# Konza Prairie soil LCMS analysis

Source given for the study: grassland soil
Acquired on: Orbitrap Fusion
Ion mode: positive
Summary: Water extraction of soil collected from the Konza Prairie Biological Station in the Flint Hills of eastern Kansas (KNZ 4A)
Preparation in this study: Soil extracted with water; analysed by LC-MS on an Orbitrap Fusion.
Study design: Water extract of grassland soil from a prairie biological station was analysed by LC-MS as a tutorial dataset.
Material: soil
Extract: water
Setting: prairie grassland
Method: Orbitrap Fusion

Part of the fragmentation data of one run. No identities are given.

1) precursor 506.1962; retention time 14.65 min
strong (>30%): 85.0271 96.9806 108.9558 127.0523
medium (5-30%): 80.9864 97.9801 99.1019 109.9267 110.9783 112.8995 127.9304 128.9949 139.0172 141.0054 143.0110 144.9817 158.9094 161.0600 168.9484 170.9901 187.1269 219.0972 219.9901 221.0060 230.9533
weak (<5%): 169.9170 218.0609 353.8967

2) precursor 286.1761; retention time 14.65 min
strong (>30%): 69.9329 116.0346 126.9537 173.0769
medium (5-30%): 71.9645 85.9828 126.1298 143.0316 155.0186 183.0513 229.1782
weak (<5%): 104.8756 115.0894 137.0652 140.9519 223.1065

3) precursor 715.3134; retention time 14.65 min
strong (>30%): 86.0796 116.0592 229.1562
weak (<5%): 161.0076 226.9317

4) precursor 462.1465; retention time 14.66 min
strong (>30%): 172.9931 340.9643 358.8920
medium (5-30%): 72.9549 90.9225 128.1095 148.9644 166.9402 199.2287 201.0009 223.1095 225.0511 239.0396 262.0943 325.0563 342.8414
weak (<5%): 181.1786 244.1976 284.1343 302.0793 355.0832 358.1922 373.0945 429.1747

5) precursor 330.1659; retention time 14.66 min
strong (>30%): 185.0200 215.0471 225.0129
medium (5-30%): 71.9277 87.9204 90.9647 125.0264 148.9598 167.0004 196.0222 213.1006 222.9874 231.0851 252.9922 295.0898
weak (<5%): 94.9504 152.0013 168.0599 225.7917 227.1891 312.1704

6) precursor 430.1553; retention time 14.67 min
strong (>30%): 84.9435 126.8601 144.8600 186.9865 204.9125
medium (5-30%): 69.0479 80.9785 96.9700 98.9838 108.9678 169.0025 215.0343 339.9540
weak (<5%): 71.0443 72.9209 229.2098 268.0017 349.1895

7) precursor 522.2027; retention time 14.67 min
strong (>30%): 84.9131 126.9428 144.9443
medium (5-30%): 96.9558 108.9646 162.9200 181.0879
weak (<5%): 68.9148 91.0125 99.0693 253.0256 271.0381 401.0905

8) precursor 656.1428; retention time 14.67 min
strong (>30%): 230.8399 232.1086 249.0695 291.0930 292.0808 302.9731 304.1066
medium (5-30%): 182.9493 212.9914 243.9088 250.0420 253.1628 260.9612 261.9471 272.9128 278.9691 286.0168 304.9702 308.2047 321.1769 322.0312 327.9263 345.0276 346.0965 369.4458 393.0002 393.9824 468.1288

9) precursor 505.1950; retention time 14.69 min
strong (>30%): 108.9230 109.9771 126.8714 219.0034 220.0107
medium (5-30%): 85.0282 96.8738 97.9520 99.0002 100.0380 127.8921 138.9903 141.0038 141.9151 144.9186 158.9213 160.0394 169.1049 186.9837 201.0836
weak (<5%): 86.0126 87.0372 113.0180 146.0156 170.0548 188.0435 202.0762 418.9991

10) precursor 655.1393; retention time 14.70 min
strong (>30%): 230.9463 248.8931 291.0322 302.9904
medium (5-30%): 170.9040 212.9166 314.9384 320.9802 345.0713 393.0001
weak (<5%): 183.0078 200.8349 242.9939 255.0032 260.9162 272.8593 327.1561 338.9667

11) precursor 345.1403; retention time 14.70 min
strong (>30%): 69.9435 231.0335 241.0342 268.9948 284.9659 302.9417 311.0449
medium (5-30%): 154.0591 167.0216 167.9582 171.9735 177.8353 184.0791 190.0513 195.1512 213.0242 222.9762 250.2411 250.9930 266.9643 268.0003 293.1646 304.7140 309.9418
weak (<5%): 133.9194 201.9696 212.0612 307.1231

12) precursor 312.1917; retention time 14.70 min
strong (>30%): 69.8856 213.0367
medium (5-30%): 72.0222 116.0712 169.0845 197.0956 215.0395
weak (<5%): 98.0071

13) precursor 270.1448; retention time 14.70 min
strong (>30%): 69.9550 127.0107
medium (5-30%): 116.0194 155.0133 213.0114

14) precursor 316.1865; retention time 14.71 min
strong (>30%): 69.9769 217.1736
medium (5-30%): 71.9809 169.1234 199.0891
weak (<5%): 97.9511 115.9538 149.0845 197.0875

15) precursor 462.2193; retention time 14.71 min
strong (>30%): 340.9583 358.8686
medium (5-30%): 72.9545 90.9745 148.8318 166.9460 173.0059 199.1318 224.9462 262.0233 302.0984 324.8609
weak (<5%): 128.0770 184.0974 223.0239 239.0969 244.1042 342.9713 372.8566

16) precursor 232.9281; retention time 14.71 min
strong (>30%): 69.0385 86.0723 109.0934 144.9676 154.9400 172.9064 186.9840
medium (5-30%): 69.9815 70.9966 89.9666 96.1174 97.0266 101.0704 106.9350 112.9623 114.9105 124.9832 129.0840 130.0865 130.9314 141.1340 146.1374 153.9944 156.1003 159.9931 178.9836 201.1209 215.9833

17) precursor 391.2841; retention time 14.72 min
strong (>30%): 148.9446
medium (5-30%): 70.9427 287.0727 288.0229 329.0485 347.1304
weak (<5%): 270.0618

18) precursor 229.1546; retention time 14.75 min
strong (>30%): 86.0018 115.9614
medium (5-30%): 70.0680

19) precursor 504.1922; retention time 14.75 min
strong (>30%): 108.9066 126.9479 219.0515
medium (5-30%): 84.8781 96.9114 98.9558 140.9978 144.9296 158.8996 168.9707 187.0534 201.0459
weak (<5%): 80.9951 113.0204 138.9270

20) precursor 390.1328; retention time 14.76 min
strong (>30%): 287.0287 346.0509
medium (5-30%): 126.9811 269.0027 328.1478
weak (<5%): 241.1169 250.8871 284.9886 303.0827 355.1709

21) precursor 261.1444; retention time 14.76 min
strong (>30%): 83.8946 85.9955
medium (5-30%): 130.0330 132.1065 142.0365 152.1007 169.0328 198.0998 244.0074
weak (<5%): 84.8637 102.0131 113.9601 169.9869

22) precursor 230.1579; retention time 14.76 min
strong (>30%): 69.9578 86.0482 87.0664 115.9580 116.9833
medium (5-30%): 68.9479 70.9989

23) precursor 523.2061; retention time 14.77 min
strong (>30%): 84.9016 126.9894 127.9594 144.9146 145.8913
medium (5-30%): 85.9845 96.8976 98.0331 109.0418 163.0251 163.9931
weak (<5%): 98.9063 223.0030 242.0619 289.9725

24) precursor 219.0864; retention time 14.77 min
strong (>30%): 81.0836 93.0920 109.1493 111.0071 112.9475 117.0105 121.0891 130.9590 142.9878 146.9856 154.8624 158.8975 161.1152 168.8847 173.0184 201.0677 203.1913
medium (5-30%): 66.9199 94.0670 100.0182 102.9818 129.0782 132.9481 144.8672 147.9718 161.9973 163.1911 191.1508

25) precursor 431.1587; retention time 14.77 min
strong (>30%): 126.9115 127.9380 145.0552 186.9935 188.0243 204.9451 206.0503
medium (5-30%): 81.0274 82.0029 85.0262 86.0060 88.0372 96.9909 97.8609 98.9093 109.0114 110.0109 146.0168 168.8970 170.0178 230.0849 284.9445 303.0466
weak (<5%): 181.1153 215.9957 254.8748 297.0739 350.1700

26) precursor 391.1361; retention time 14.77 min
strong (>30%): 148.8087
medium (5-30%): 56.9326 287.0038 287.9703 347.1115
weak (<5%): 71.0245 270.0180

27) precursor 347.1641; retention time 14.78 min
strong (>30%): 69.9948 73.9577 174.0105 182.0130 183.0454 187.1909 244.9967 245.9986
medium (5-30%): 71.0249 71.9862 82.9193 100.9771 101.9195 113.9871 120.0963 132.9902 137.9673 139.9848 155.0500 172.9189 184.1171 185.1134 200.0857 214.8919 232.8424 242.0516 312.1317 329.2061

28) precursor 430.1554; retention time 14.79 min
strong (>30%): 84.9764 126.9407 144.9608 186.9732 205.0323
medium (5-30%): 68.9602 80.8954 97.0393 98.9705 108.9454 168.9708 215.1023
weak (<5%): 229.0656 349.0666

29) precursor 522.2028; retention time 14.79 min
strong (>30%): 84.9007 127.0193 144.8735
medium (5-30%): 68.9082 96.9472 162.8681
weak (<5%): 91.0762 99.1096 108.9150 271.0450

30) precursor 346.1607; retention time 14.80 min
strong (>30%): 69.9062 245.0758
medium (5-30%): 73.9839 147.9796 171.0326 181.0452 199.0339 231.0672 286.0805 304.0953
weak (<5%): 102.0238 115.9820 127.0445 130.1303 153.0851 185.0539 227.1717 232.0660 241.1007 285.2397 312.1180
